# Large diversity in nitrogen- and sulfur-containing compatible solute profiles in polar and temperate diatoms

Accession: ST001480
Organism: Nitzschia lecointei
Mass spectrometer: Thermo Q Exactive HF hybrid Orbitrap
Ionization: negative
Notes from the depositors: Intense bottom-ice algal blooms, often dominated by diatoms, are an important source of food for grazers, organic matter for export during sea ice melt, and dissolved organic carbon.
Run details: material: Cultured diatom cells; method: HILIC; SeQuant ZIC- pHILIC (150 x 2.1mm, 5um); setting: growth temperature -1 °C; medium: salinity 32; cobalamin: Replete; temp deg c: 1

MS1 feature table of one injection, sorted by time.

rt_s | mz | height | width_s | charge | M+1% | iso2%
927 | 117.018 | 1.2e5 | 10 | - | - | -
927 | 246.930 | 1.0e5 | 13 | - | - | -
927 | 162.959 | 8.3e4 | 10 | - | - | -
928 | 121.028 | 4.0e5 | 15 | - | - | -
928 | 61.027 | 3.3e5 | 16 | - | - | -
928 | 283.638 | 9.7e4 | 11 | - | - | -
928 | 96.976 | 9.4e4 | 8 | - | - | -
929 | 130.040 | 4.7e5 | 23 | - | - | -
929 | 171.067 | 4.3e5 | 24 | - | - | -
929 | 146.035 | 2.0e5 | 18 | - | - | -
929 | 143.107 | 1.3e5 | 7 | - | - | -
930 | 122.035 | 7.3e5 | 8 | - | - | -
930 | 131.035 | 7.2e5 | 10 | - | - | -
930 | 82.029 | 6.9e5 | 10 | - | - | -
930 | 81.045 | 6.4e5 | 10 | - | - | -
930 | 134.035 | 6.0e5 | 7 | - | - | -
930 | 150.066 | 5.5e5 | 18 | - | - | -
930 | 159.067 | 5.1e5 | 18 | - | - | -
930 | 123.055 | 5.1e5 | 14 | - | - | -
930 | 175.062 | 4.6e5 | 8 | - | - | -
930 | 186.078 | 4.5e5 | 8 | - | - | -
930 | 110.035 | 4.5e5 | 10 | - | - | -
930 | 157.051 | 4.4e5 | 12 | - | - | -
930 | 121.040 | 3.8e5 | 5 | - | - | -
930 | 189.078 | 3.5e5 | 19 | - | - | -
930 | 138.066 | 3.3e5 | 18 | - | - | -
930 | 187.062 | 2.4e5 | 10 | - | - | -
930 | 149.046 | 2.3e5 | 16 | - | - | -
930 | 160.051 | 2.0e5 | 16 | - | - | -
930 | 116.024 | 1.9e5 | 16 | - | - | -
930 | 190.073 | 1.9e5 | 17 | - | - | -
930 | 96.056 | 1.9e5 | 6 | - | - | -
930 | 173.046 | 1.8e5 | 18 | - | - | -
930 | 96.008 | 1.7e5 | 46 | - | - | -
930 | 108.056 | 1.6e5 | 18 | - | - | -
930 | 165.077 | 1.6e5 | 12 | - | - | -
930 | 84.008 | 1.3e5 | 17 | - | - | -
930 | 238.948 | 9.6e4 | 7 | - | - | -
932 | 148.051 | 7.3e5 | 8 | - | - | -
932 | 163.062 | 6.1e5 | 10 | - | - | -
932 | 105.045 | 5.9e5 | 15 | - | - | -
932 | 118.040 | 5.3e5 | 15 | - | - | -
932 | 95.024 | 4.3e5 | 9 | - | - | -
932 | 162.066 | 3.6e5 | 13 | - | - | -
932 | 90.009 | 2.6e5 | 11 | - | - | -
932 | 146.071 | 2.5e5 | 9 | - | - | -
932 | 202.073 | 2.4e5 | 32 | - | - | -
932 | 184.062 | 2.3e5 | 23 | - | - | -
932 | 177.078 | 2.2e5 | 17 | - | - | -
932 | 119.024 | 2.1e5 | 20 | - | - | -
932 | 210.078 | 2.1e5 | 13 | - | - | -
932 | 67.029 | 1.9e5 | 11 | - | - | -
932 | 161.046 | 1.7e5 | 15 | - | - | -
932 | 119.060 | 1.4e5 | 7 | - | - | -
933 | 82.040 | 6.4e5 | 9 | - | - | -
933 | 107.043 | 5.2e5 | 8 | - | - | -
933 | 133.051 | 4.7e5 | 13 | - | - | -
933 | 65.997 | 4.6e5 | 8 | - | - | -
933 | 111.055 | 3.3e5 | 10 | - | - | -
933 | 108.019 | 3.3e5 | 17 | - | - | -
933 | 93.008 | 3.2e5 | 6 | - | - | -
933 | 97.040 | 3.2e5 | 14 | - | - | -
933 | 71.013 | 1.8e5 | 21 | - | - | -
933 | 60.974 | 1.7e5 | 8 | - | - | -
933 | 139.050 | 1.5e5 | 9 | - | - | -
933 | 110.043 | 1.5e5 | 8 | - | - | -
933 | 127.050 | 1.4e5 | 12 | - | - | -
933 | 191.057 | 1.0e5 | 11 | - | - | -
934 | 63.999 | 1.8e5 | 7 | - | - | -
934 | 61.010 | 1.8e5 | 13 | - | - | -
934 | 148.961 | 1.5e5 | 12 | - | - | -
937 | 227.434 | 2.0e5 | 25 | - | - | -
937 | 115.039 | 1.2e5 | 7 | - | - | -
938 | 205.159 | 5.5e5 | 727 | - | - | -
939 | 60.869 | 5.7e5 | 8 | - | - | -
939 | 61.027 | 3.0e5 | 11 | - | - | -
940 | 61.115 | 5.8e5 | 8 | - | - | -
940 | 115.075 | 1.5e5 | 35 | - | - | -
940 | 112.039 | 1.4e5 | 7 | - | - | -
940 | 61.004 | 2.9e5 | 14 | - | - | -
940 | 60.979 | 2.4e5 | 6 | - | - | -
940 | 94.029 | 1.8e5 | 29 | - | - | -
940 | 112.998 | 1.1e5 | 13 | - | - | -
941 | 61.027 | 3.1e5 | 8 | - | - | -
941 | 87.019 | 1.3e5 | 29 | - | - | -
941 | 134.071 | 1.0e5 | 6 | - | - | -
944 | 201.078 | 1.7e5 | 8 | - | - | -
944 | 80.011 | 1.0e5 | 8 | - | - | -
945 | 60.974 | 1.4e5 | 17 | - | - | -
947 | 60.967 | 7.0e5 | 8 | - | - | -
947 | 98.955 | 4.8e5 | 4 | - | - | -
947 | 172.957 | 2.2e5 | 11 | - | - | -
947 | 166.054 | 2.0e5 | 125 | - | - | -
949 | 227.436 | 2.2e5 | 54 | - | - | -
949 | 63.999 | 1.4e5 | 8 | - | - | -
950 | 61.017 | 4.8e5 | 11 | - | - | -
950 | 228.070 | 1.0e5 | 14 | - | - | -
950 | 101.060 | 9.5e4 | 12 | - | - | -
951 | 149.046 | 2.0e5 | 11 | - | - | -
951 | 164.046 | 1.4e5 | 8 | - | - | -
952 | 337.907 | 1.5e5 | 10 | - | - | -
952 | 146.035 | 1.3e5 | 8 | - | - | -
953 | 61.005 | 3.5e5 | 21 | - | - | -
953 | 259.023 | 1.1e5 | 16 | - | - | -
954 | 65.013 | 6.9e5 | 4 | - | - | -
954 | 172.062 | 1.5e5 | 16 | - | - | -
954 | 139.050 | 1.5e5 | 6 | - | - | -
955 | 190.073 | 1.7e5 | 16 | - | - | -
955 | 61.011 | 1.5e5 | 10 | - | - | -
955 | 173.046 | 1.4e5 | 9 | - | - | -
955 | 166.061 | 1.3e5 | 8 | - | - | -
955 | 171.011 | 1.1e5 | 8 | - | - | -
956 | 61.027 | 3.1e5 | 22 | - | - | -
956 | 72.008 | 1.6e5 | 12 | - | - | -
956 | 90.009 | 3.1e5 | 10 | - | - | -
959 | 117.018 | 1.7e5 | 103 | - | - | -
959 | 172.976 | 1.1e5 | 13 | - | - | -
960 | 60.979 | 5.1e5 | 8 | - | - | -
961 | 114.935 | 2.0e5 | 37 | - | - | -
961 | 63.999 | 1.4e5 | 11 | - | - | -
961 | 337.907 | 1.3e5 | 10 | - | - | -
961 | 143.107 | 1.2e5 | 8 | - | - | -
963 | 227.432 | 1.9e5 | 30 | - | - | -
963 | 88.003 | 1.1e5 | 16 | - | - | -
965 | 60.869 | 5.8e5 | 7 | - | - | -
967 | 60.974 | 1.8e5 | 13 | - | - | -
967 | 141.000 | 1.5e5 | 86 | - | - | -
967 | 96.969 | 1.2e5 | 20 | - | - | -
968 | 115.039 | 1.3e5 | 10 | - | - | -
969 | 71.013 | 2.1e5 | 24 | - | - | -
969 | 61.009 | 1.6e5 | 20 | - | - | -
970 | 171.011 | 1.2e5 | 8 | - | - | -
971 | 121.051 | 7.0e5 | 4 | - | - | -
971 | 134.035 | 6.8e5 | 4 | - | - | -
971 | 148.051 | 6.3e5 | 8 | - | - | -
971 | 122.035 | 5.4e5 | 8 | - | - | -
971 | 175.062 | 3.8e5 | 9 | - | - | -
971 | 189.078 | 2.8e5 | 6 | - | - | -
971 | 93.008 | 2.2e5 | 9 | - | - | -
971 | 166.061 | 1.8e5 | 5 | - | - | -
971 | 94.029 | 1.2e5 | 8 | - | - | -
972 | 61.027 | 2.9e5 | 24 | - | - | -
972 | 198.078 | 2.1e5 | 15 | - | - | -
972 | 131.082 | 1.5e5 | 52 | - | - | -
972 | 157.012 | 1.4e5 | 14 | - | - | -
972 | 123.901 | 1.4e5 | 41 | - | - | -
973 | 100.039 | 1.2e5 | 12 | - | - | -
973 | 112.998 | 1.2e5 | 11 | - | - | -
974 | 114.019 | 2.2e5 | 17 | - | - | -
974 | 61.008 | 1.6e5 | 24 | - | - | -
974 | 135.055 | 1.6e5 | 10 | - | - | -
975 | 214.080 | 2.2e5 | 103 | - | - | -
976 | 259.023 | 1.3e5 | 14 | - | - | -
977 | 61.003 | 3.8e5 | 7 | - | - | -
977 | 84.008 | 1.4e5 | 38 | - | - | -
979 | 107.043 | 5.3e5 | 12 | - | - | -
979 | 108.019 | 5.3e5 | 8 | - | - | -
979 | 110.035 | 5.2e5 | 5 | - | - | -
979 | 133.051 | 4.8e5 | 9 | - | - | -
979 | 99.019 | 4.4e5 | 4 | - | - | -
979 | 138.066 | 4.3e5 | 20 | - | - | -
979 | 97.040 | 4.1e5 | 11 | - | - | -
979 | 125.035 | 4.1e5 | 9 | - | - | -
979 | 111.055 | 3.5e5 | 15 | - | - | -
979 | 177.078 | 3.2e5 | 10 | - | - | -
979 | 187.062 | 2.2e5 | 18 | - | - | -
979 | 96.056 | 2.1e5 | 33 | - | - | -
979 | 164.046 | 1.8e5 | 13 | - | - | -
979 | 127.050 | 1.8e5 | 11 | - | - | -
979 | 148.952 | 9.5e4 | 12 | - | - | -
980 | 122.035 | 6.3e5 | 6 | - | - | -
980 | 95.979 | 1.3e5 | 14 | - | - | -
981 | 61.115 | 5.5e5 | 14 | - | - | -
981 | 61.027 | 2.8e5 | 10 | - | - | -
981 | 60.979 | 2.2e5 | 27 | - | - | -
981 | 91.021 | 1.2e5 | 10 | - | - | -
982 | 60.869 | 5.2e5 | 30 | - | - | -
982 | 157.012 | 1.2e5 | 10 | - | - | -
983 | 237.124 | 2.0e5 | 51 | - | - | -
983 | 249.970 | 1.5e5 | 51 | - | - | -
988 | 98.955 | 1.5e5 | 44 | - | - | -
988 | 133.059 | 1.3e5 | 14 | - | - | -
988 | 171.012 | 1.2e5 | 16 | - | - | -
989 | 61.027 | 3.1e5 | 16 | - | - | -
989 | 112.998 | 1.3e5 | 11 | - | - | -
990 | 75.993 | 2.0e5 | 26 | - | - | -
990 | 113.023 | 1.2e5 | 11 | - | - | -
992 | 72.992 | 1.6e5 | 22 | - | - | -
994 | 65.997 | 7.2e5 | 7 | - | - | -
994 | 95.024 | 6.4e5 | 4 | - | - | -
994 | 171.067 | 5.9e5 | 25 | - | - | -
994 | 82.040 | 5.9e5 | 9 | - | - | -
994 | 107.024 | 5.8e5 | 10 | - | - | -
994 | 93.008 | 5.2e5 | 5 | - | - | -
994 | 99.019 | 5.1e5 | 4 | - | - | -
994 | 90.009 | 4.9e5 | 5 | - | - | -
994 | 125.035 | 3.9e5 | 7 | - | - | -
994 | 121.040 | 3.6e5 | 17 | - | - | -
994 | 173.046 | 3.3e5 | 8 | - | - | -
994 | 119.024 | 2.9e5 | 24 | - | - | -
